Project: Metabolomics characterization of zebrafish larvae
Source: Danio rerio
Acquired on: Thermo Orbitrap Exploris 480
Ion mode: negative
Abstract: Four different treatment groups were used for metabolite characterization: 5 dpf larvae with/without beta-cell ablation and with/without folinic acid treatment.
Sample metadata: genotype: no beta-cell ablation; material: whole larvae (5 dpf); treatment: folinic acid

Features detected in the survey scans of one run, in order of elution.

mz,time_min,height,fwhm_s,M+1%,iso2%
112.986,12.46,3.0e5,21,-,-
305.024,12.46,5.7e4,60,-,-
143.916,12.48,2.5e5,38,-,-
101.024,12.48,1.7e5,16,-,-
202.987,12.51,4.0e5,55,-,-
112.015,12.51,7.5e4,6,-,-
318.848,12.53,5.6e4,38,-,-
164.895,12.54,1.1e5,42,-,-
116.929,12.59,3.2e5,4,-,-
101.024,12.59,1.6e5,4,-,-
239.871,12.60,2.9e5,40,-,-
162.893,12.60,2.9e5,41,-,-
242.873,12.60,2.9e5,40,-,-
160.893,12.60,2.0e5,41,-,-
115.040,12.60,1.7e5,146,-,-
174.992,12.60,9.6e4,61,-,-
188.972,12.60,6.3e4,24,-,-
234.872,12.61,4.4e5,40,-,-
101.024,12.64,1.7e5,6,-,-
113.024,12.64,5.4e4,23,-,-
234.976,12.65,5.9e4,27,-,-
237.871,12.67,5.0e5,41,-,-
129.056,12.67,9.5e4,146,-,-
85.004,12.69,3.7e5,18,-,-
159.894,12.69,1.9e5,41,-,-
161.894,12.69,1.2e5,40,-,-
158.893,12.69,1.1e5,41,-,-
236.870,12.74,3.0e5,40,-,-
238.870,12.75,5.9e5,40,-,-
156.895,12.75,1.7e5,42,-,-
185.011,12.75,7.2e4,41,-,-
96.970,12.77,4.5e5,27,-,-
85.004,12.81,2.5e5,3,-,-
120.032,12.81,2.2e5,7,-,-
89.024,12.81,1.5e5,7,-,-
112.986,12.82,2.8e5,4,-,-
169.995,12.82,1.0e5,54,-,-
143.071,12.82,6.6e4,146,-,-
202.026,12.83,2.1e5,39,-,-
157.087,12.83,1.1e5,146,-,-
192.911,12.83,9.1e4,24,-,-
202.066,12.83,6.1e4,70,-,-
272.883,12.85,3.0e5,33,-,-
195.906,12.85,2.9e5,27,-,-
236.953,12.85,2.5e5,32,-,-
101.024,12.85,1.6e5,9,-,-
188.011,12.85,5.7e4,25,-,-
103.043,12.85,5.7e4,7,-,-
85.004,12.86,2.9e5,10,-,-
185.963,12.86,1.2e5,44,-,-
186.008,12.86,8.6e4,44,-,-
283.264,12.87,1.1e5,146,-,-
236.992,12.87,1.1e5,33,-,-
112.986,12.90,2.9e5,4,-,-
184.010,12.92,5.4e5,55,-,-
135.045,12.92,8.0e4,144,-,-
187.010,12.93,4.4e5,41,-,-
143.916,12.93,3.0e5,16,-,-
83.025,12.93,1.4e5,102,-,-
273.891,12.93,1.4e5,30,-,-
111.020,12.93,5.4e4,31,-,-
105.019,12.97,1.2e5,119,-,-
134.047,12.97,6.9e4,3,-,-
189.007,12.97,6.8e4,41,-,-
120.032,12.98,2.4e5,9,-,-
89.024,12.99,1.6e5,9,-,-
91.004,12.99,8.9e4,139,-,-
120.032,13.10,2.4e5,5,-,-
126.965,13.29,2.1e5,6,-,-
126.965,13.37,2.3e5,4,-,-
126.965,13.43,2.3e5,3,-,-
120.032,13.43,2.3e5,9,-,-
80.002,13.43,5.8e4,11,-,-
121.016,13.43,5.5e4,13,-,-
120.032,13.57,1.7e5,7,-,-
120.032,13.68,1.8e5,13,-,-
93.021,13.68,9.1e4,16,-,-
126.965,13.70,2.5e5,16,-,-
126.965,13.85,3.3e5,8,-,-
202.089,13.85,6.9e4,66,12,-
126.965,13.94,3.0e5,7,-,-
80.002,13.94,6.1e4,34,-,-
126.965,14.09,3.7e5,7,-,-
120.032,14.11,2.1e5,28,-,-
93.021,14.11,1.1e5,11,-,-
121.016,14.11,6.1e4,36,-,-
126.965,14.19,3.7e5,8,-,-
80.002,14.19,7.8e4,7,-,-
202.069,14.30,5.5e4,123,-,-
93.021,14.35,1.0e5,11,-,-
120.032,14.42,1.4e5,5,-,-
93.021,14.51,9.5e4,6,-,-
80.002,14.51,6.4e4,38,-,-
93.021,14.76,1.1e5,13,-,-
126.965,14.77,4.0e5,31,-,-
120.032,14.77,2.2e5,34,-,-
126.965,14.87,3.1e5,6,-,-
126.965,14.98,3.3e5,10,-,-
93.021,15.02,8.4e4,16,-,-
126.965,15.09,4.0e5,3,-,-
